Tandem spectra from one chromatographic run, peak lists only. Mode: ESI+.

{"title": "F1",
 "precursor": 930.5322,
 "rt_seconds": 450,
 "peaks": [[114.052, 316], [139.007, 353], [156.140, 397], [181.159, 368], [262.091, 353], [294.959, 338], [311.064, 331], [316.255, 353], [338.190, 338], [341.241, 323], [362.931, 397], [430.163, 346], [466.223, 323], [498.901, 331], [503.141, 323], [551.285, 316], [556.307, 360], [608.810, 316], [623.077, 323], [641.247, 316], [699.390, 316], [714.872, 338], [733.295, 448], [818.451, 323], [833.360, 456], [834.329, 441], [895.520, 360], [898.376, 338], [913.436, 316], [916.394, 515], [917.415, 316], [918.422, 338], [926.575, 316], [927.490, 353], [928.415, 346], [930.525, 1000]]}

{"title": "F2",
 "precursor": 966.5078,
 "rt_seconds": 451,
 "peaks": [[128.093, 52], [151.075, 58], [166.963, 51], [183.117, 50], [213.189, 53], [233.153, 56], [245.144, 71], [288.117, 57], [316.227, 61], [354.104, 56], [371.164, 50], [374.212, 50], [396.164, 54], [405.157, 51], [428.247, 48], [476.205, 52], [513.193, 57], [573.298, 49], [584.351, 51], [608.256, 57], [696.284, 51], [764.340, 54], [795.599, 52], [863.367, 77], [864.330, 75], [883.485, 51], [902.431, 60], [943.488, 57], [944.482, 66], [945.490, 100], [946.404, 159], [947.400, 145], [962.501, 119], [963.487, 111], [963.525, 205], [964.417, 1000]]}

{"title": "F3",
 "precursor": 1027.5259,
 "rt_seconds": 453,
 "peaks": [[100.111, 103], [125.100, 111], [218.919, 107], [294.096, 103], [333.959, 113], [391.232, 121], [391.269, 129], [392.247, 145], [397.802, 103], [409.221, 139], [424.894, 103], [453.165, 179], [465.060, 125], [515.694, 115], [572.168, 123], [604.205, 129], [605.206, 125], [607.189, 125], [633.204, 107], [651.222, 163], [773.301, 107], [804.368, 153], [892.308, 117], [925.442, 169], [926.427, 113], [942.446, 217], [949.288, 105], [960.935, 113], [973.397, 123], [974.419, 187], [977.387, 119], [1005.447, 119], [1022.427, 332], [1023.436, 849], [1024.432, 1000], [1025.438, 414]]}

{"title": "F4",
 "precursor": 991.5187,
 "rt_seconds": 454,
 "peaks": [[158.964, 722], [160.086, 889], [226.947, 569], [300.173, 639], [305.134, 667], [313.272, 694], [314.848, 611], [343.137, 555], [399.301, 1000], [424.127, 569], [470.237, 639], [502.766, 597], [506.141, 597], [515.151, 611], [523.918, 583], [560.205, 639], [567.292, 555], [616.218, 819], [637.389, 569], [663.169, 625], [675.177, 639], [690.265, 583], [696.306, 680], [701.266, 555], [723.314, 639], [755.325, 653], [869.043, 667], [894.401, 611], [927.830, 583], [935.404, 555], [945.337, 555], [953.842, 555], [962.286, 597], [966.443, 653], [966.859, 722], [989.482, 680]]}

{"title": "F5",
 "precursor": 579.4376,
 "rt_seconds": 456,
 "peaks": [[127.038, 226], [128.955, 212], [188.105, 217], [226.949, 236], [251.210, 222], [256.791, 236], [288.922, 321], [311.114, 226], [313.118, 212], [330.909, 231], [361.267, 448], [363.248, 344], [363.304, 245], [370.235, 273], [375.248, 325], [391.092, 222], [393.264, 217], [417.281, 335], [419.317, 226], [436.306, 226], [463.339, 679], [481.165, 283], [496.523, 302], [500.303, 236], [506.468, 240], [517.386, 1000], [518.391, 344], [535.396, 693], [536.390, 245], [537.658, 222], [543.450, 240], [561.376, 325], [562.465, 382], [570.834, 226], [576.907, 490], [577.017, 240]]}

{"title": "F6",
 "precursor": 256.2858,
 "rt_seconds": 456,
 "peaks": [[57.966, 754], [96.940, 797], [102.088, 681], [116.119, 1000], [136.023, 536], [158.151, 667], [172.921, 580], [185.059, 580], [210.138, 551], [225.199, 551], [233.048, 565], [238.259, 536], [248.239, 522], [253.112, 710], [253.736, 536]]}

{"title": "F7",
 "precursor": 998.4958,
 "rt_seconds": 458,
 "peaks": [[153.092, 607], [158.962, 643], [233.078, 548], [252.084, 619], [315.184, 548], [402.153, 726], [412.258, 595], [454.178, 715], [455.851, 512], [503.226, 738], [537.297, 536], [545.232, 548], [552.948, 536], [561.365, 583], [608.166, 869], [632.361, 512], [641.419, 548], [645.306, 560], [663.231, 512], [734.505, 548], [782.304, 524], [797.289, 857], [799.283, 560], [897.354, 631], [898.307, 964], [899.314, 536], [926.455, 560], [976.939, 536], [981.403, 762], [981.454, 572], [983.510, 1000], [994.472, 738], [995.412, 667], [995.473, 667], [995.682, 595], [996.474, 869]]}

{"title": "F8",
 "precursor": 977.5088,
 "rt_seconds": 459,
 "peaks": [[216.013, 183], [336.155, 196], [345.146, 417], [347.150, 202], [355.232, 192], [373.243, 208], [378.073, 208], [391.246, 231], [395.182, 497], [402.037, 269], [426.076, 208], [454.063, 183], [460.155, 433], [508.158, 581], [509.166, 260], [510.187, 333], [526.169, 196], [536.155, 218], [540.185, 426], [553.182, 196], [558.195, 1000], [559.201, 343], [560.193, 247], [568.172, 234], [625.188, 244], [659.279, 285], [689.272, 224], [707.279, 205], [708.350, 186], [758.309, 186], [861.372, 202], [927.425, 208], [928.380, 212], [940.404, 231], [958.408, 513], [975.510, 202]]}

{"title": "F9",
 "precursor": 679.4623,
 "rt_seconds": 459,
 "peaks": [[110.899, 342], [119.092, 351], [131.052, 462], [149.130, 453], [186.132, 376], [205.086, 445], [206.082, 333], [217.144, 342], [243.151, 351], [292.869, 316], [294.239, 342], [314.284, 325], [315.142, 573], [315.166, 325], [383.129, 487], [400.306, 351], [423.167, 522], [428.161, 479], [436.219, 445], [437.025, 342], [446.296, 368], [451.287, 462], [456.348, 351], [469.215, 325], [497.304, 1000], [498.306, 402], [519.233, 359], [558.197, 342], [559.580, 333], [565.281, 547], [611.874, 342], [631.270, 325], [633.757, 351], [637.892, 359], [677.394, 333], [677.480, 889]]}

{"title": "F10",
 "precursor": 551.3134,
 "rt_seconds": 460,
 "peaks": [[105.067, 346], [187.004, 425], [213.076, 362], [281.139, 378], [319.160, 354], [341.257, 362], [370.266, 323], [394.213, 315], [404.157, 331], [405.667, 315], [405.711, 457], [421.235, 370], [422.207, 315], [422.236, 339], [435.211, 708], [436.219, 354], [439.225, 433], [461.262, 362], [461.985, 354], [479.239, 323], [485.206, 417], [494.277, 346], [495.262, 315], [501.158, 496], [505.166, 346], [508.687, 362], [509.248, 370], [513.852, 417], [517.308, 370], [523.823, 362], [533.264, 1000], [534.243, 370], [536.265, 354], [537.994, 331], [548.382, 362], [548.494, 386]]}

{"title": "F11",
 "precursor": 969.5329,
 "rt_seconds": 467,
 "peaks": [[151.116, 526], [163.106, 403], [213.189, 447], [226.955, 456], [265.103, 553], [295.131, 403], [314.164, 421], [336.889, 403], [377.168, 623], [381.056, 439], [401.226, 526], [409.195, 1000], [414.228, 430], [487.213, 482], [501.175, 658], [519.191, 588], [533.260, 430], [536.168, 447], [552.214, 447], [564.205, 666], [599.144, 456], [611.333, 430], [618.226, 465], [641.312, 403], [656.311, 518], [700.294, 526], [707.344, 535], [745.297, 403], [750.335, 570], [901.379, 412], [919.399, 728], [920.417, 491], [954.525, 447], [965.405, 518], [966.420, 579], [967.476, 614]]}

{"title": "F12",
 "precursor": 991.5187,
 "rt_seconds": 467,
 "peaks": [[164.073, 365], [200.071, 514], [226.949, 1000], [264.190, 421], [301.140, 411], [350.158, 374], [376.151, 402], [385.118, 393], [404.121, 393], [434.247, 449], [437.312, 383], [446.229, 449], [505.143, 374], [577.298, 411], [581.129, 439], [625.211, 365], [640.818, 383], [674.335, 374], [716.428, 524], [762.435, 467], [832.365, 496], [855.052, 411], [861.376, 374], [888.400, 580], [897.684, 374], [899.103, 393], [900.446, 383], [922.251, 393], [932.441, 869], [933.466, 673], [935.368, 421], [936.451, 514], [947.450, 477], [973.442, 561], [987.109, 411], [988.686, 402]]}

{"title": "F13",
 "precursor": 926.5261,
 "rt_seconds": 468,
 "peaks": [[172.024, 380], [226.947, 308], [263.065, 313], [291.080, 259], [299.142, 290], [313.254, 268], [345.145, 353], [363.153, 562], [395.180, 353], [439.136, 313], [444.149, 277], [464.170, 255], [489.178, 393], [493.233, 313], [494.195, 505], [521.210, 295], [539.211, 522], [643.273, 491], [649.329, 286], [677.296, 281], [693.280, 277], [693.319, 446], [711.330, 255], [735.475, 250], [796.324, 420], [826.357, 277], [844.488, 281], [876.413, 625], [877.394, 371], [878.382, 558], [880.454, 393], [908.439, 1000], [909.437, 411], [922.010, 558], [923.018, 585], [923.598, 250]]}

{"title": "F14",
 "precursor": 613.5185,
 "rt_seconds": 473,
 "peaks": [[119.085, 543], [120.075, 568], [184.091, 506], [193.124, 518], [201.037, 531], [203.053, 975], [238.885, 617], [259.165, 556], [262.150, 642], [263.120, 494], [273.221, 691], [278.001, 518], [287.068, 642], [355.165, 629], [391.202, 494], [414.377, 1000], [415.342, 580], [422.231, 531], [431.378, 605], [437.245, 543], [451.248, 494], [494.228, 592], [511.977, 531], [515.662, 518], [551.947, 506], [562.294, 617], [562.553, 605], [563.866, 556], [571.974, 605], [592.359, 654], [592.431, 506], [598.423, 568], [610.282, 506], [611.303, 629], [611.429, 741], [611.928, 642]]}

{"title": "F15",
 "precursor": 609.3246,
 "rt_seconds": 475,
 "peaks": [[107.964, 306], [109.100, 293], [133.103, 327], [146.098, 429], [200.955, 361], [221.153, 265], [282.000, 293], [308.242, 272], [316.290, 272], [328.296, 272], [368.812, 381], [386.998, 258], [413.361, 258], [439.116, 286], [475.210, 333], [476.213, 265], [478.248, 299], [479.235, 286], [485.753, 429], [488.220, 286], [489.233, 327], [494.263, 272], [503.247, 1000], [513.220, 299], [523.954, 320], [529.343, 497], [531.237, 932], [532.237, 524], [550.254, 578], [556.162, 381], [563.266, 327], [565.081, 265], [565.407, 272], [592.276, 279], [600.796, 313], [606.375, 381]]}

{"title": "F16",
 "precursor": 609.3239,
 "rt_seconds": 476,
 "peaks": [[165.130, 298], [223.119, 263], [226.953, 389], [285.129, 253], [291.063, 288], [395.373, 247], [411.364, 318], [442.663, 247], [476.222, 647], [477.222, 485], [479.207, 409], [485.231, 495], [499.203, 384], [500.216, 268], [503.248, 490], [504.242, 308], [505.234, 333], [517.221, 359], [518.225, 313], [520.224, 303], [521.253, 343], [530.676, 268], [531.242, 641], [532.246, 379], [532.502, 278], [549.247, 1000], [550.254, 879], [551.261, 348], [559.230, 490], [560.236, 475], [565.029, 258], [579.269, 283], [591.096, 263], [591.256, 414], [597.265, 253], [602.719, 298]]}

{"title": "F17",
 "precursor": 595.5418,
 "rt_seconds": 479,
 "peaks": [[88.999, 778], [163.058, 603], [165.895, 762], [173.128, 667], [185.132, 651], [231.126, 635], [239.215, 667], [289.122, 794], [314.888, 619], [336.148, 762], [347.167, 587], [359.227, 794], [368.193, 746], [384.188, 746], [401.219, 809], [402.144, 698], [411.374, 651], [412.369, 937], [413.381, 825], [423.206, 603], [430.949, 651], [450.096, 698], [494.251, 603], [509.181, 841], [521.317, 683], [524.429, 635], [530.626, 714], [552.401, 873], [563.846, 603], [565.209, 1000], [576.323, 635], [582.348, 698], [591.880, 667], [592.272, 905], [592.887, 683], [593.404, 905]]}

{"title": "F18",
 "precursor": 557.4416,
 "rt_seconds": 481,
 "peaks": [[152.070, 493], [153.072, 249], [158.960, 201], [178.082, 220], [184.896, 225], [190.086, 507], [193.099, 268], [203.091, 469], [204.910, 306], [220.096, 1000], [221.099, 215], [261.121, 316], [277.117, 416], [293.138, 210], [301.157, 230], [356.915, 210], [357.159, 254], [379.838, 306], [408.288, 215], [424.898, 277], [444.306, 383], [456.242, 206], [482.182, 239], [495.207, 215], [495.356, 392], [496.356, 478], [507.248, 306], [512.410, 225], [525.365, 904], [526.374, 431], [526.847, 210], [527.381, 756], [528.384, 412], [542.443, 206], [549.385, 244], [555.469, 210]]}

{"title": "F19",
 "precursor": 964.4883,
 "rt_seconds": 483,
 "peaks": [[158.967, 476], [161.959, 536], [165.122, 619], [192.111, 476], [226.956, 655], [253.052, 512], [258.202, 655], [278.825, 548], [294.250, 548], [376.915, 583], [377.128, 536], [377.167, 548], [401.980, 488], [528.199, 560], [540.832, 536], [572.213, 524], [608.223, 488], [627.093, 595], [673.783, 512], [674.418, 643], [733.314, 500], [758.929, 524], [777.364, 524], [794.248, 500], [822.391, 548], [873.196, 512], [899.175, 571], [903.409, 524], [927.407, 631], [959.955, 714], [960.615, 571], [961.465, 703], [961.598, 655], [962.371, 524], [962.495, 1000], [962.580, 619]]}

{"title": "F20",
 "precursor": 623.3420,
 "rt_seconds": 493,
 "peaks": [[108.078, 484], [201.159, 462], [248.159, 505], [409.180, 516], [462.215, 462], [476.215, 881], [477.228, 505], [485.234, 806], [490.258, 538], [493.241, 495], [494.232, 462], [505.232, 785], [513.220, 462], [517.267, 473], [521.256, 678], [522.289, 473], [531.242, 935], [532.240, 914], [533.249, 548], [534.265, 484], [535.243, 505], [536.241, 548], [549.251, 710], [550.257, 903], [550.853, 538], [551.260, 935], [552.262, 591], [553.168, 548], [559.232, 1000], [559.306, 495], [559.348, 495], [560.224, 473], [560.266, 645], [604.290, 462], [620.480, 667], [621.401, 656]]}

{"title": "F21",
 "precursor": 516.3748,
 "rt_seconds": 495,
 "peaks": [[89.056, 750], [102.054, 676], [120.062, 573], [141.060, 1000], [153.163, 779], [158.959, 647], [162.103, 617], [166.087, 662], [171.998, 559], [189.165, 662], [189.971, 853], [215.128, 750], [234.135, 691], [241.150, 573], [243.939, 632], [250.003, 573], [286.144, 632], [294.942, 559], [308.035, 588], [340.150, 573], [361.030, 735], [375.155, 647], [381.307, 647], [390.198, 603], [417.204, 588], [454.720, 588], [472.361, 735], [473.343, 882], [474.339, 632], [477.347, 617], [477.408, 573], [482.806, 632], [485.318, 809], [500.706, 970], [514.356, 603], [514.478, 559]]}

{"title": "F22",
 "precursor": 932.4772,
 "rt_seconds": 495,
 "peaks": [[221.152, 385], [226.954, 1000], [259.107, 519], [272.182, 404], [288.924, 490], [291.259, 557], [315.038, 500], [322.249, 375], [342.720, 404], [355.254, 423], [376.949, 413], [379.929, 471], [423.118, 442], [498.749, 394], [518.158, 433], [577.253, 385], [578.741, 375], [604.316, 452], [620.263, 394], [721.774, 433], [753.455, 413], [775.205, 731], [779.699, 385], [797.608, 442], [833.320, 413], [841.327, 442], [845.337, 385], [863.393, 538], [870.400, 500], [914.379, 817], [921.892, 471], [928.434, 462], [929.771, 385], [930.391, 529], [930.483, 490], [930.867, 452]]}

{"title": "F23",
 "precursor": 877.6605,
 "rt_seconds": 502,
 "peaks": [[152.072, 553], [184.099, 632], [259.146, 553], [288.929, 553], [325.142, 737], [347.156, 553], [350.191, 619], [363.284, 658], [411.705, 566], [416.856, 605], [424.906, 592], [428.885, 605], [436.206, 526], [494.241, 684], [497.297, 645], [533.246, 553], [543.288, 1000], [590.288, 526], [663.364, 605], [667.311, 540], [672.848, 540], [674.299, 619], [741.971, 684], [783.384, 605], [790.271, 526], [795.465, 540], [801.222, 592], [829.487, 592], [836.505, 553], [859.794, 645], [860.422, 540], [862.509, 566], [864.451, 540], [864.550, 579], [864.655, 566], [872.672, 579]]}

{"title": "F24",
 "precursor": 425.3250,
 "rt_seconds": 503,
 "peaks": [[121.098, 569], [128.148, 677], [135.112, 631], [163.075, 708], [173.078, 738], [180.988, 1000], [217.153, 646], [239.100, 646], [285.260, 754], [288.924, 831], [300.156, 569], [308.193, 538], [317.186, 662], [345.186, 846], [347.178, 569], [349.938, 554], [355.209, 631], [358.174, 554], [371.238, 738], [385.203, 662], [386.176, 538], [388.789, 569], [392.655, 646], [399.140, 646], [400.839, 723], [402.171, 769], [414.268, 585], [422.206, 385], [422.681, 754], [423.213, 693], [423.356, 477], [423.469, 877]]}

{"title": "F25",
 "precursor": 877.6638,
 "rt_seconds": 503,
 "peaks": [[116.069, 698], [151.153, 651], [158.966, 698], [201.164, 666], [216.133, 698], [221.197, 698], [226.953, 683], [262.917, 666], [264.931, 666], [288.925, 635], [320.861, 666], [335.998, 666], [344.166, 619], [381.285, 603], [426.359, 635], [437.187, 762], [468.314, 698], [471.260, 778], [491.273, 730], [503.230, 666], [517.271, 651], [523.613, 809], [545.375, 651], [549.342, 920], [554.263, 603], [560.328, 651], [575.315, 619], [615.190, 635], [634.285, 746], [693.426, 651], [699.401, 651], [763.314, 619], [815.551, 603], [821.016, 904], [874.475, 1000], [875.536, 904]]}

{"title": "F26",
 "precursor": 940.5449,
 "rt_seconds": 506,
 "peaks": [[239.026, 706], [277.080, 338], [359.170, 324], [377.171, 698], [383.060, 302], [503.193, 658], [504.196, 302], [521.210, 284], [522.197, 293], [553.231, 502], [554.232, 324], [607.250, 413], [629.315, 311], [663.339, 347], [675.306, 529], [689.320, 396], [690.314, 307], [707.337, 1000], [708.324, 298], [738.239, 293], [808.351, 746], [809.341, 467], [822.409, 302], [872.453, 307], [878.447, 400], [890.422, 458], [891.426, 360], [892.434, 600], [894.469, 440], [904.423, 347], [909.433, 516], [922.446, 698], [923.438, 773], [936.508, 307], [936.603, 284], [938.484, 356]]}

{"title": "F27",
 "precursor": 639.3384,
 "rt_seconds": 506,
 "peaks": [[184.098, 138], [282.146, 143], [293.151, 127], [320.113, 127], [368.185, 153], [390.057, 127], [400.210, 135], [408.212, 125], [413.069, 125], [421.242, 151], [422.240, 125], [433.686, 158], [447.805, 119], [451.213, 413], [451.275, 117], [452.214, 200], [465.228, 203], [466.233, 226], [467.233, 138], [492.210, 127], [493.253, 379], [503.246, 306], [509.218, 174], [521.253, 325], [523.242, 164], [523.270, 125], [524.241, 143], [537.251, 122], [538.255, 1000], [539.260, 208], [548.231, 158], [565.245, 595], [566.255, 254], [590.770, 161], [636.900, 122], [637.426, 161]]}

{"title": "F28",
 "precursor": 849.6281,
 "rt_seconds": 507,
 "peaks": [[157.014, 375], [163.123, 375], [164.073, 420], [173.133, 348], [185.151, 348], [187.963, 509], [195.136, 455], [199.025, 428], [208.118, 393], [226.950, 705], [229.060, 491], [288.918, 1000], [300.166, 366], [313.263, 491], [335.287, 357], [375.236, 428], [384.189, 428], [432.117, 366], [432.262, 509], [433.189, 411], [497.306, 607], [498.207, 455], [540.890, 375], [541.390, 437], [575.278, 375], [593.365, 402], [616.444, 375], [642.366, 402], [648.823, 348], [686.437, 366], [712.841, 455], [802.480, 366], [812.865, 375], [846.498, 482], [846.584, 446], [847.517, 518]]}

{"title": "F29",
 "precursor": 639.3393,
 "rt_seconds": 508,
 "peaks": [[203.037, 205], [226.948, 198], [228.050, 250], [311.299, 325], [337.018, 257], [393.090, 231], [395.099, 209], [400.720, 198], [426.215, 220], [451.212, 444], [452.223, 190], [466.237, 481], [483.208, 194], [492.218, 515], [493.228, 194], [493.258, 440], [494.258, 280], [521.252, 246], [523.229, 298], [525.178, 202], [525.239, 198], [526.249, 224], [537.252, 298], [538.257, 1000], [539.129, 213], [539.258, 272], [550.257, 287], [561.247, 231], [565.242, 261], [566.248, 403], [581.240, 399], [606.392, 220], [621.270, 257], [628.757, 202], [637.041, 310], [637.306, 593]]}

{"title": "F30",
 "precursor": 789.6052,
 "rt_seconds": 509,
 "peaks": [[95.002, 381], [118.067, 339], [161.127, 339], [163.149, 348], [187.083, 432], [197.082, 424], [215.140, 399], [226.955, 576], [227.954, 356], [240.089, 390], [248.144, 390], [289.104, 373], [364.244, 339], [390.236, 381], [437.191, 466], [488.142, 390], [495.578, 348], [570.752, 381], [599.430, 381], [629.471, 373], [631.339, 356], [651.862, 348], [715.676, 373], [724.470, 373], [725.354, 390], [727.272, 644], [772.400, 348], [772.516, 381], [773.562, 407], [773.977, 356], [774.874, 526], [785.463, 348], [785.499, 1000], [786.655, 390], [787.414, 365], [787.536, 543]]}

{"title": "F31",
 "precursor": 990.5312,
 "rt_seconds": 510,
 "peaks": [[139.047, 304], [158.965, 598], [182.165, 328], [202.108, 304], [218.018, 333], [225.109, 310], [226.947, 414], [243.129, 304], [299.142, 304], [377.154, 356], [393.166, 506], [425.194, 724], [455.192, 368], [490.254, 304], [572.208, 385], [588.240, 868], [599.206, 437], [639.220, 310], [659.214, 345], [723.325, 557], [724.326, 310], [754.317, 345], [772.269, 345], [772.329, 483], [790.242, 310], [810.319, 356], [811.309, 374], [892.377, 322], [939.485, 316], [942.431, 1000], [943.433, 765], [944.441, 397], [972.440, 575], [973.430, 442], [974.441, 569], [988.653, 299]]}

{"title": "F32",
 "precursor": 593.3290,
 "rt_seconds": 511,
 "peaks": [[62.070, 139], [76.962, 127], [183.114, 142], [188.102, 99], [224.023, 99], [235.129, 99], [250.176, 115], [258.020, 108], [260.214, 113], [277.146, 108], [285.028, 106], [288.922, 211], [367.887, 123], [372.946, 101], [375.171, 132], [428.387, 106], [431.402, 108], [445.197, 111], [447.253, 106], [460.226, 144], [461.228, 207], [468.142, 113], [474.227, 115], [477.236, 106], [490.272, 113], [505.217, 156], [533.249, 1000], [534.260, 267], [535.254, 163], [556.467, 130], [557.510, 108], [559.786, 125], [565.283, 106], [569.293, 149], [576.487, 108], [577.493, 125]]}

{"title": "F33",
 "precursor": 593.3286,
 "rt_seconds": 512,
 "peaks": [[171.120, 103], [259.121, 140], [261.107, 109], [264.125, 103], [278.190, 124], [290.246, 107], [292.239, 111], [301.157, 107], [326.190, 99], [330.206, 101], [357.157, 117], [372.962, 101], [386.191, 124], [412.359, 99], [413.381, 195], [434.240, 130], [447.217, 170], [448.224, 101], [460.222, 277], [461.232, 358], [462.234, 136], [489.265, 111], [491.241, 103], [492.250, 469], [505.217, 260], [515.237, 101], [525.286, 99], [533.252, 1000], [534.259, 686], [556.463, 117], [558.464, 187], [564.238, 128], [565.248, 180], [565.322, 117], [576.511, 187], [579.249, 124]]}

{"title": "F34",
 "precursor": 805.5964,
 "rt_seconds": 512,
 "peaks": [[184.083, 597], [186.159, 639], [203.145, 625], [239.150, 764], [279.240, 597], [289.924, 820], [290.178, 653], [311.707, 875], [313.279, 542], [335.193, 667], [367.121, 681], [409.914, 847], [411.047, 542], [489.312, 583], [495.280, 736], [511.783, 847], [543.301, 570], [545.301, 597], [555.159, 570], [557.285, 570], [559.297, 778], [565.299, 639], [572.122, 722], [585.343, 667], [639.314, 556], [644.461, 583], [676.370, 1000], [681.806, 611], [698.797, 625], [764.959, 556], [771.444, 583], [785.445, 570], [797.385, 556], [802.491, 583], [803.465, 847], [803.961, 597]]}

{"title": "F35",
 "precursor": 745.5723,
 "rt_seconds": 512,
 "peaks": [[80.902, 619], [120.080, 553], [147.081, 540], [185.104, 513], [216.924, 500], [222.932, 500], [226.950, 526], [233.193, 513], [239.174, 566], [245.185, 500], [259.736, 579], [269.155, 632], [273.090, 500], [288.922, 540], [294.946, 513], [327.176, 671], [334.243, 500], [350.895, 500], [387.174, 526], [415.699, 1000], [423.656, 540], [448.231, 605], [486.368, 540], [504.749, 592], [540.905, 803], [566.378, 513], [583.439, 816], [584.438, 816], [672.414, 540], [682.290, 500], [692.452, 513], [697.293, 724], [698.334, 619], [726.920, 566], [729.627, 566], [732.284, 526]]}

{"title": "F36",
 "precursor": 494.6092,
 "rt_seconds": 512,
 "peaks": [[117.029, 342], [121.100, 329], [133.089, 316], [140.050, 349], [163.146, 296], [170.011, 415], [184.091, 309], [202.112, 441], [220.114, 1000], [220.934, 316], [238.145, 290], [242.286, 283], [288.919, 487], [311.085, 283], [318.222, 290], [324.111, 322], [329.191, 296], [333.138, 322], [352.143, 309], [361.147, 329], [362.651, 388], [364.282, 283], [368.155, 283], [371.154, 290], [378.659, 309], [395.041, 316], [418.185, 316], [435.732, 283], [439.787, 375], [440.714, 329], [455.717, 283], [461.706, 296], [462.194, 296], [470.704, 355], [472.189, 461], [472.224, 290]]}

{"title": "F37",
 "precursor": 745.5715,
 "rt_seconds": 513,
 "peaks": [[133.064, 699], [138.091, 671], [177.069, 603], [200.950, 671], [213.172, 589], [222.151, 616], [226.948, 904], [248.128, 534], [252.128, 575], [255.202, 630], [299.237, 603], [313.273, 1000], [324.052, 671], [336.922, 589], [351.085, 575], [366.214, 644], [368.246, 534], [398.243, 603], [408.272, 589], [459.285, 548], [491.377, 521], [494.578, 603], [517.403, 616], [537.449, 740], [550.266, 603], [582.434, 685], [583.446, 548], [585.454, 548], [608.315, 548], [654.283, 521], [690.464, 534], [709.383, 616], [711.748, 589], [714.517, 740], [729.444, 644], [742.453, 630]]}

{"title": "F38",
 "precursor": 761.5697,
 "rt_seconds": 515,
 "peaks": [[175.126, 846], [193.130, 711], [213.009, 693], [226.964, 827], [235.127, 866], [273.192, 866], [281.182, 750], [305.138, 770], [312.259, 750], [313.279, 1000], [329.675, 866], [349.246, 866], [357.144, 866], [365.227, 789], [395.306, 962], [412.226, 731], [424.184, 731], [427.046, 731], [430.242, 789], [443.325, 846], [465.348, 711], [474.185, 981], [489.365, 885], [545.306, 731], [551.331, 827], [558.455, 731], [560.441, 770], [577.440, 866], [580.515, 750], [581.480, 770], [698.408, 750], [726.122, 827], [735.395, 846], [757.518, 1000], [759.170, 808], [759.844, 866]]}

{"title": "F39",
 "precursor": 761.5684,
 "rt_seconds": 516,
 "peaks": [[133.098, 471], [147.081, 647], [147.120, 659], [158.960, 471], [173.115, 471], [186.162, 482], [205.072, 541], [216.128, 482], [226.952, 518], [237.081, 529], [241.137, 506], [247.217, 682], [269.955, 471], [276.153, 518], [285.237, 541], [286.250, 459], [288.922, 1000], [290.219, 471], [356.689, 494], [377.166, 506], [406.072, 471], [413.180, 459], [418.251, 577], [429.269, 553], [485.193, 635], [492.867, 529], [494.565, 494], [495.308, 471], [547.814, 459], [581.416, 623], [628.873, 577], [697.504, 482], [713.704, 482], [735.358, 529], [757.526, 506], [759.510, 577]]}

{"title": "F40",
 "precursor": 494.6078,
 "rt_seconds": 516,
 "peaks": [[121.105, 758], [160.035, 645], [220.113, 678], [221.124, 758], [224.844, 758], [226.951, 790], [243.307, 790], [258.167, 581], [268.059, 597], [270.315, 661], [288.917, 613], [293.107, 742], [296.099, 678], [319.171, 726], [326.834, 661], [340.184, 952], [344.204, 774], [349.153, 661], [352.190, 645], [353.749, 920], [370.155, 935], [370.660, 822], [388.115, 822], [403.922, 581], [405.286, 678], [417.718, 597], [427.445, 661], [432.346, 839], [444.746, 1000], [446.691, 613], [454.298, 678], [470.695, 807], [478.210, 581], [478.745, 597], [487.229, 822], [492.818, 661]]}

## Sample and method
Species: Cyanobacteria
Instrument: maXis
Preparation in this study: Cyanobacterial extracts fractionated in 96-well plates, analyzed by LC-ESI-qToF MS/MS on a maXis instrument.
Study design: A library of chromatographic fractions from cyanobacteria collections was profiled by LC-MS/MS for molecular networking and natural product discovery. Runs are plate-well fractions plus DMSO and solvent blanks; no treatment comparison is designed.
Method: LC-ESI-qToF MS/MS, maXis
Data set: Cyanobacteria
